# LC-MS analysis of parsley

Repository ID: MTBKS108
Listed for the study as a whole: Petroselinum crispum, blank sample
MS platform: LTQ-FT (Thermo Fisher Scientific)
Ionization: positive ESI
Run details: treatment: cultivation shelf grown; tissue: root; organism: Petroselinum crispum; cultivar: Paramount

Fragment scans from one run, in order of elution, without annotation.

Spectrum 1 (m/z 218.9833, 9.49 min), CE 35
200.8768 100

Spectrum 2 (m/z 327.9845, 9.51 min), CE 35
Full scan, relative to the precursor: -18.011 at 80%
213.9796 100 / 182.9543 65
233.0772 54 / 299.9388 46
268.8774 45 / 309.2941 39
231.9642 36 / 282.0354 35
318.1853 34 / 215.1313 33
299.0471 33 / 283.0303 30
310.0778 27 / 301.0529 25
234.1326 25 / 228.0919 24
311.0111 22 / 298.0540 21
271.2044 19 / 251.0003 17
258.2303 15 / 284.1849 14
285.8368 14 / 281.2100 14
242.2805 13 / 132.0581 13
224.1358 13 / 229.2173 12

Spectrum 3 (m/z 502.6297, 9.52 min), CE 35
456.0632 100 / 473.5594 46
445.2754 25 / 454.9191 21
474.6797 17 / 388.0298 17
445.9775 14 / 386.8866 9
457.1328 8 / 493.0584 7
472.1977 6 / 446.6771 6
484.1294 6 / 389.0513 5
385.9757 5

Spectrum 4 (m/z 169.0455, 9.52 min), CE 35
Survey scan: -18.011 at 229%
127.9178 100 / 145.9753 7

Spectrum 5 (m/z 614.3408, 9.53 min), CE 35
567.9084 100 / 585.3441 44
584.5480 6 / 583.9021 5

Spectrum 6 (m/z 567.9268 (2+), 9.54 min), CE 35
453.9527 100 / 452.9878 78
452.0204 25 / 471.7825 23
470.3782 22 / 469.6160 20
471.0012 19 / 450.9846 12
539.9879 11 / 468.9510 6
610.9298 5 / 539.0450 5
472.9803 4

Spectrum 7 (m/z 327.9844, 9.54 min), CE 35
213.9603 100 / 269.0578 66
215.0669 46 / 233.0846 40
310.0624 39 / 183.0004 37
282.1292 35 / 271.2472 33
281.1965 25 / 309.1650 24
231.7643 23 / 216.0087 19
153.0567 19 / 301.0518 19
228.2551 13 / 224.0044 12
270.2738 11 / 297.9185 11
299.0159 11 / 283.0735 11
300.0315 9 / 158.9016 7
305.0662 7 / 283.8359 6
183.9252 6 / 317.2665 6
253.8768 5 / 218.8337 5

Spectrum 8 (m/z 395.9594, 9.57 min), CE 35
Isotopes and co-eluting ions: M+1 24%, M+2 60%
354.7977 100 / 372.8023 21
377.7018 19 / 372.1760 12
337.0783 8 / 368.9884 6
350.1589 5 / 368.0538 4

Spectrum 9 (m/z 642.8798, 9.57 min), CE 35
527.9984 100 / 528.9608 79
527.0037 67 / 525.9393 21
413.0134 7 / 414.0284 6

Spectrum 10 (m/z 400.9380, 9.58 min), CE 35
355.0015 100 / 372.8269 49
354.1499 9 / 287.0133 8
358.9283 7 / 359.8752 7
382.9095 5

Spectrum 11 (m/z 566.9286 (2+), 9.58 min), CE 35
452.9906 100 / 470.4388 47
451.9999 29 / 451.0313 20
469.4706 12 / 468.4592 11
539.0413 5 / 584.0211 4

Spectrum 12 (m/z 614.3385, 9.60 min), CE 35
567.8828 100 / 585.3291 49
584.3129 10

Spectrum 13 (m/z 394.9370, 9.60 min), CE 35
354.8641 100 / 372.8625 20
336.9880 12 / 372.1483 12
377.9754 10 / 369.0519 4

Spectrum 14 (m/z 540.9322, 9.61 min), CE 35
426.9321 100 / 494.9962 90
512.9301 53 / 494.0103 28
512.0793 18 / 444.7925 5

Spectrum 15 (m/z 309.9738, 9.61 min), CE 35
268.9581 100 / 286.8060 11
265.9991 7 / 266.9496 5

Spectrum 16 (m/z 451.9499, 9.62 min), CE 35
336.9893 100 / 338.0140 99
354.8667 42 / 355.8771 40
339.1061 12 / 356.8477 6
372.8384 5 / 373.6892 4

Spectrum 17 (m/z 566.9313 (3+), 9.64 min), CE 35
452.9864 100 / 452.1615 50
470.4570 44 / 451.0109 29
469.5188 17 / 468.5713 17
538.9874 7 / 584.3974 5

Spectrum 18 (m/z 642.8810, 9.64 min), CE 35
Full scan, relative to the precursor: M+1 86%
527.9447 100 / 528.9984 80
526.9558 59 / 525.9879 19
413.0697 6 / 414.0544 5

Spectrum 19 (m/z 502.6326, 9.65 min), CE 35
445.9981 100 / 445.3144 94
456.0866 84 / 475.0214 61
457.2061 51 / 473.2550 42
387.0080 34 / 388.1237 34
455.4570 31 / 454.2245 27
473.9660 24 / 388.9991 23
459.1877 18 / 446.8462 16
479.7769 14 / 465.3552 14
496.3085 11 / 386.2169 8
494.0901 8 / 493.0717 7
488.2094 7 / 489.1524 6
475.8085 5 / 492.1354 4
409.9394 4 / 462.2067 4

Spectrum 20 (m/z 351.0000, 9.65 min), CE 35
307.0703 100 / 305.1222 57
333.0749 57 / 237.1300 49
345.6772 48 / 309.2081 45
277.0029 36 / 323.0789 34
294.1769 32 / 254.9263 31
305.9425 29 / 236.0141 28
308.0522 27 / 331.8190 24
295.0701 20 / 323.9076 19
238.1681 18 / 255.9249 17
223.2390 17 / 321.0038 17
286.2501 16 / 229.0509 12
293.1693 9 / 322.1740 7
342.0234 6 / 264.8662 6
290.0276 6 / 313.2662 5

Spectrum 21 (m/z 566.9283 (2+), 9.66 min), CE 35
453.9572 100 / 453.0091 71
470.6200 40 / 471.5901 35
451.9546 28 / 469.1636 12
469.9257 11 / 539.8879 10
450.9774 10 / 538.9767 5
495.1650 4

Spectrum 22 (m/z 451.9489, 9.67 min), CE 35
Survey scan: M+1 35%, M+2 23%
338.0250 100 / 337.0123 81
355.8726 41 / 354.8383 34
339.0765 16 / 356.9070 7

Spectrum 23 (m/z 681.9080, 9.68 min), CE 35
567.9348 100 / 608.0784 49
566.9349 33 / 584.9282 28
585.7155 15 / 565.9935 15
583.4661 12 / 607.0275 11
639.0917 9 / 299.0966 9
298.2655 8 / 528.0847 8
525.9173 6 / 314.7081 6
296.9765 5 / 453.9913 5
565.0057 4

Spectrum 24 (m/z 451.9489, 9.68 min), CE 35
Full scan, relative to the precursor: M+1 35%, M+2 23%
339.0166 100 / 338.0234 39
356.9172 34 / 337.0691 29
356.0609 23 / 354.8282 12
340.0729 4

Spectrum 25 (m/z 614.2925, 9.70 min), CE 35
567.9038 100 / 585.3953 50
584.4592 8 / 568.9881 5

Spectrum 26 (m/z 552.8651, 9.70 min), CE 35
439.1199 100 / 507.0312 64
479.0773 63 / 480.1436 44
440.0777 43 / 497.2035 41
496.1425 37 / 437.9779 36
524.9622 30 / 456.9789 23
478.2254 19 / 505.4329 19
534.0479 16 / 514.9666 13
495.3609 12 / 474.8325 12
455.9521 9 / 503.8129 9
457.8846 9 / 454.8950 9
535.0927 8 / 498.0438 7
531.7431 6 / 513.6536 6
527.5831 5 / 475.7814 4

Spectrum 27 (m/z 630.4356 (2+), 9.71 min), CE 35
584.0203 100 / 516.2734 26
601.3087 26 / 584.9754 21
602.0013 12 / 517.0947 12
401.8527 9 / 603.0515 6
614.1655 6 / 533.0428 6
527.0568 6 / 514.9618 5
644.5991 5 / 525.1899 5
402.9579 5 / 606.4952 5

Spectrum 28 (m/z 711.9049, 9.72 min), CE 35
598.0168 100 / 597.0991 57
637.9515 35 / 640.8632 33
614.8387 29 / 639.3201 27
595.8525 25 / 584.4883 22
684.2149 20 / 599.2468 19
685.3018 16 / 484.0537 16
527.0681 11 / 296.9507 10
702.1319 10 / 616.4012 10
441.9529 10 / 566.9408 10
698.0544 9 / 618.0747 9
606.1955 7 / 328.8929 6

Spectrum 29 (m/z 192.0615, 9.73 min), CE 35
164.0794 100 / 151.0190 100
136.0643 67 / 148.0457 62
104.8995 50 / 117.9007 21
169.0871 20 / 119.9684 16
150.0871 15 / 173.8054 11
165.9643 11

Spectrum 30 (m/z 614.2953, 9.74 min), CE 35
567.9128 100 / 585.2929 55
568.9870 7
